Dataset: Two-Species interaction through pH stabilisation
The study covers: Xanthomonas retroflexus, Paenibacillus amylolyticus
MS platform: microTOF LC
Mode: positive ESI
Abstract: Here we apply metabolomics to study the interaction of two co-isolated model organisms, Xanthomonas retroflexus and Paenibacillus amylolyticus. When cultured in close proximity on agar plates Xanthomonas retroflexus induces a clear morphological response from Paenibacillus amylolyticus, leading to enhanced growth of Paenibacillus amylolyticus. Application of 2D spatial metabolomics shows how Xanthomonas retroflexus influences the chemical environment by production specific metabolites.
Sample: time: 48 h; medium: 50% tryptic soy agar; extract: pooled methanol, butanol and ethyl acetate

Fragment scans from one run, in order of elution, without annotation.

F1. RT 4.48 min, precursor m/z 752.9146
126.057 2
183.150 4
195.115 3
197.129 3
211.146 5
263.141 57
264.143 8
308.196 4
360.194 100
361.196 20
362.198 3
409.244 4
537.304 3
620.337 2
638.352 4

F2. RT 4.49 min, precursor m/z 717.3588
169.134 27
189.087 21
197.127 8
217.133 9
245.116 100
246.118 9
284.139 6
292.130 13
296.197 8
310.141 29
342.184 16
355.162 8
356.146 7
358.208 9
381.212 44
382.213 11
409.208 64
410.216 11
427.269 7
455.264 18
472.295 9
480.283 16
486.265 9
508.278 26
509.288 8
555.337 10
583.325 32
584.327 10

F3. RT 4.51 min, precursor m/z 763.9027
126.053 3
183.150 15
184.151 2
195.113 4
197.129 4
211.144 13
212.146 2
263.141 51
264.143 7
296.196 2
308.199 7
360.193 100
361.195 25
362.203 3
382.177 6
409.244 3
421.279 3
478.268 3
519.290 3
527.799 6
528.297 3
638.350 3
658.868 2
707.395 19
707.898 16
708.403 7
708.899 3

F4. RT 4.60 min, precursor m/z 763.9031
126.056 3
183.151 16
184.152 3
189.084 5
195.110 4
211.146 13
212.148 3
263.139 44
264.141 7
308.196 5
360.193 100
361.195 24
362.190 5
382.173 5
527.795 5
707.397 16
707.901 10
708.404 7
708.893 3

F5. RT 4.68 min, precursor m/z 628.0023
120.080 10
136.077 85
155.081 9
169.133 30
181.099 43
182.102 8
183.150 19
197.128 23
199.112 10
227.103 8
231.170 28
254.150 10
258.104 18
264.136 15
275.107 24
280.174 9
292.130 100
293.131 14
310.212 8
326.179 11
336.199 13
393.239 14
410.247 9
421.171 36
422.178 8
496.806 9
510.801 8
511.315 13

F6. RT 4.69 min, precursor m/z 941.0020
136.077 43
169.136 17
181.098 24
183.148 9
197.129 13
211.144 23
231.172 23
258.107 12
264.135 8
275.103 16
280.168 7
292.131 100
293.130 18
310.212 16
324.230 16
326.177 9
404.146 9
421.173 74
422.174 20
437.209 6
441.306 37
559.333 8
615.878 11
616.374 7
617.294 11
618.294 7
730.380 10
730.960 12

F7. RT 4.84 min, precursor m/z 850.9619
169.134 53
183.150 21
197.129 13
211.146 26
231.172 52
310.212 8
324.229 20
338.135 56
339.139 10
409.209 59
410.217 13
437.204 100
438.207 23
441.307 30
442.311 9
461.269 12
510.806 9
517.809 8
550.287 28
551.290 9
559.332 7
607.310 15
615.874 9
616.854 9
617.349 7
630.842 12
683.402 8
711.395 8

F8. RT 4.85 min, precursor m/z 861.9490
169.134 75
183.150 32
197.130 18
211.145 37
231.172 54
310.211 17
324.228 27
338.136 64
339.138 12
409.208 45
410.218 12
437.204 100
438.204 21
441.307 28
500.287 22
550.286 30
607.316 18
649.818 16
650.323 18
650.816 15
740.887 16
741.398 15
741.945 21
742.447 18
754.894 16
755.389 15
755.904 12
812.450 17

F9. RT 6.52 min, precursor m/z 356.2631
96.081 11
98.058 3
124.074 8
142.088 34
310.276 100
311.277 28

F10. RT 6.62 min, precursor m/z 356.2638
96.080 12
124.076 3
128.071 2
142.087 26
170.080 2
188.092 2
310.276 100
311.278 26
312.285 3

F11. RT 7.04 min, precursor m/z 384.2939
98.059 3
124.112 13
127.039 2
152.106 12
170.117 22
171.121 4
195.081 2
198.113 10
216.124 3
223.074 5
251.070 3
284.260 2
338.306 100
339.308 22
340.310 3

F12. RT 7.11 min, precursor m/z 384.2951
124.112 10
133.066 17
152.106 13
170.118 21
171.120 3
198.113 10
216.126 3
223.078 3
233.059 3
284.258 2
338.307 100
339.309 21
340.311 3

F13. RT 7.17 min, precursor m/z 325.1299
105.036 4
145.030 3
152.062 12
153.063 4
165.069 18
166.076 10
167.086 99
168.089 20
176.063 7
177.070 37
178.078 52
179.085 43
180.091 9
194.072 18
195.081 100
196.084 14
205.067 79
206.071 17
223.076 72
224.082 19
233.063 26
234.069 8
251.103 6

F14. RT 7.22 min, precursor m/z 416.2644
108.082 7
136.078 10
154.087 10
182.082 21
184.082 8
202.091 37
203.087 8
248.094 5
322.273 13
368.281 6
370.277 100
371.280 40
372.283 9

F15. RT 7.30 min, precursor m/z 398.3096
98.060 4
110.059 3
128.070 4
138.128 10
144.066 5
156.064 4
166.122 7
184.134 38
185.139 5
212.130 5
230.139 4
284.260 2
352.322 100
353.324 27
354.324 3

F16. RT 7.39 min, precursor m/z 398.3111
98.059 4
128.072 3
138.128 14
144.066 3
156.066 5
166.123 3
184.134 29
185.137 2
212.129 5
230.141 5
284.261 2
352.323 100
353.324 25
354.329 3

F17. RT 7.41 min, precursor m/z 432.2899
117.071 5
120.081 4
172.113 13
200.107 25
201.112 6
218.120 60
219.123 11
228.100 3
246.111 4
264.123 3
386.306 100
387.308 27
388.311 4

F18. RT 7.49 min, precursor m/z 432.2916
172.111 12
200.107 12
218.119 50
219.122 6
246.113 7
264.127 3
386.306 100
387.308 28
388.313 3

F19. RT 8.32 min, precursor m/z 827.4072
365.191 11
425.215 100
426.219 21
427.222 4

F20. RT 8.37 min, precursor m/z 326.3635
186.223 100
187.224 17

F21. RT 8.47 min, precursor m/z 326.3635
184.208 15
186.222 100
187.226 20

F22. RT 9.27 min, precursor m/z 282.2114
106.065 6
134.097 100
135.100 8
170.098 3
210.128 16
211.136 18

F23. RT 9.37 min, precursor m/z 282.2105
106.063 6
134.098 100
135.100 14
210.128 21
211.136 32
212.138 12

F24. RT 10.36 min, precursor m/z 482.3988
128.067 4
138.129 12
156.063 7
166.125 4
184.134 21
212.128 7
230.138 10
436.416 100
437.417 28
438.419 7

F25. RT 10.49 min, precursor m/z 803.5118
301.143 12
302.146 2
413.269 100
414.268 24
415.272 3

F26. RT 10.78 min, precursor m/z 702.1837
207.031 9
223.064 29
224.065 8
225.044 25
226.045 5
267.000 16
281.053 18
282.054 10
285.009 30
286.009 10
297.082 8
299.062 38
300.066 7
301.068 5
341.015 22
342.017 6
355.070 100
356.072 30
357.069 17
359.029 31
360.027 14
361.027 7
371.102 9
429.084 10

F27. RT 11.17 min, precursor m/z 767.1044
149.047 76
223.065 59
225.045 72
299.064 95
300.060 57
355.070 62
356.074 56
357.068 96
400.984 90
401.983 77
402.981 96
403.981 58
417.033 43
418.997 52
420.001 64
420.991 99
476.005 52
477.000 84
491.051 100

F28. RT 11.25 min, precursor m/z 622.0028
413.972 20
455.984 30
475.991 25
477.980 32
540.007 100
558.012 29

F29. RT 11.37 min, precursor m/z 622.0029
313.182 49
331.957 34
335.222 51
385.201 32
393.969 30
477.985 64
537.310 44
540.002 100

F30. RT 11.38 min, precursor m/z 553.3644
263.200 5
312.173 3
313.182 100
314.184 19
315.179 5

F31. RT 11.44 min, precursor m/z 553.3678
263.198 6
312.175 3
313.182 100
314.185 19
315.179 4

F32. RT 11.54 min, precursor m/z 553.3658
263.200 6
312.174 11
313.183 100
314.185 17
315.180 5
550.633 7

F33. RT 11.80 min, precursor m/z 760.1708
147.065 11
149.047 14
167.055 11
207.035 11
221.081 11
223.065 40
224.065 11
225.046 47
226.046 10
239.095 14
266.999 17
281.053 53
282.053 13
285.012 27
286.013 10
299.063 100
300.062 23
301.061 20
341.017 18
355.070 95
356.072 32
357.068 18
359.031 49
360.029 19
371.104 10
415.039 25
416.039 10
429.088 16

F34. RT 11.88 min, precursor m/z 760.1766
147.067 13
149.045 23
167.055 18
207.035 11
221.087 36
222.085 10
223.067 11
225.044 30
239.096 33
281.052 53
282.053 16
283.046 9
285.010 20
299.063 100
300.065 27
301.060 18
341.016 31
344.978 9
355.070 64
356.073 20
357.071 20
359.031 58
360.028 20
361.028 16
415.037 37
416.039 16
417.035 10
429.087 18

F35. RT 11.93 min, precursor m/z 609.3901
369.208 100
370.216 88
441.233 74
